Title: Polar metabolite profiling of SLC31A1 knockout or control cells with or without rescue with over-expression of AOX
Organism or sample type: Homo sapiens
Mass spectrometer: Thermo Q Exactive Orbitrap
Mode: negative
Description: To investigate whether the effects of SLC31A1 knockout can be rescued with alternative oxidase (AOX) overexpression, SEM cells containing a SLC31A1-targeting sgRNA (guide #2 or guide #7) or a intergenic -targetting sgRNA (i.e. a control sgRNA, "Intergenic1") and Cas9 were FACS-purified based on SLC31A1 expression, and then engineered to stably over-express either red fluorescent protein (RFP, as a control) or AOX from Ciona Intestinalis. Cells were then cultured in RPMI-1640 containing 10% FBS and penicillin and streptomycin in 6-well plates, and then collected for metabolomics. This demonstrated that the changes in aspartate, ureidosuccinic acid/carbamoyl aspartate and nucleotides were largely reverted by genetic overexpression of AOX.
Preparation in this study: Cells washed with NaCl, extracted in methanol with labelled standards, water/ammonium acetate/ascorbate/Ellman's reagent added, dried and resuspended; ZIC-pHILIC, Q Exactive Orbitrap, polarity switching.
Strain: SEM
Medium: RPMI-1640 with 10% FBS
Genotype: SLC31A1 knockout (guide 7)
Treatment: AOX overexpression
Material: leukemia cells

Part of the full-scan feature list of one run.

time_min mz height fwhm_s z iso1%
8.97 411.105 4.0e5 4 1 5
8.97 349.043 3.1e5 4 - -
8.97 380.094 2.4e5 4 - -
8.99 424.083 7.6e4 18 - -
8.99 374.043 1.1e6 27 - -
8.99 157.014 7.4e5 16 - -
8.99 95.014 5.3e5 6 - -
8.99 337.042 3.6e5 4 - -
8.99 535.075 3.6e5 4 - -
8.99 506.084 3.0e5 4 - -
8.99 395.084 2.5e5 18 - -
8.99 229.035 2.4e5 4 - -
9.02 838.142 6.7e5 10 - -
9.02 423.079 6.6e5 16 - -
9.02 117.008 4.8e5 6 - -
9.02 662.104 4.8e5 10 - -
9.02 337.078 4.6e5 4 - -
9.02 371.084 4.1e5 6 1 6
9.02 369.057 3.5e5 21 - -
9.02 390.038 2.4e5 4 - -
9.02 242.068 2.4e5 4 - -
9.04 540.054 1.2e5 16 - -
9.04 379.089 6.3e5 23 - -
9.04 507.080 6.2e5 9 - -
9.04 261.073 5.5e5 9 1 5
9.04 379.070 4.9e5 8 1 7
9.04 467.115 3.9e5 33 - -
9.04 407.013 3.2e5 9 - -
9.04 451.073 2.2e5 7 - -
9.04 271.046 1.9e5 4 - -
9.04 390.016 1.9e5 4 - -
9.04 418.112 1.6e5 4 - -
9.06 575.109 7.7e4 27 - -
9.06 378.074 7.6e4 13 - -
9.07 131.046 1.2e6 13 - -
9.07 182.010 9.9e5 16 - -
9.07 229.977 9.6e5 10 - -
9.07 425.095 4.4e5 30 - -
9.07 361.078 2.4e5 4 - -
9.07 223.046 2.0e5 7 - -
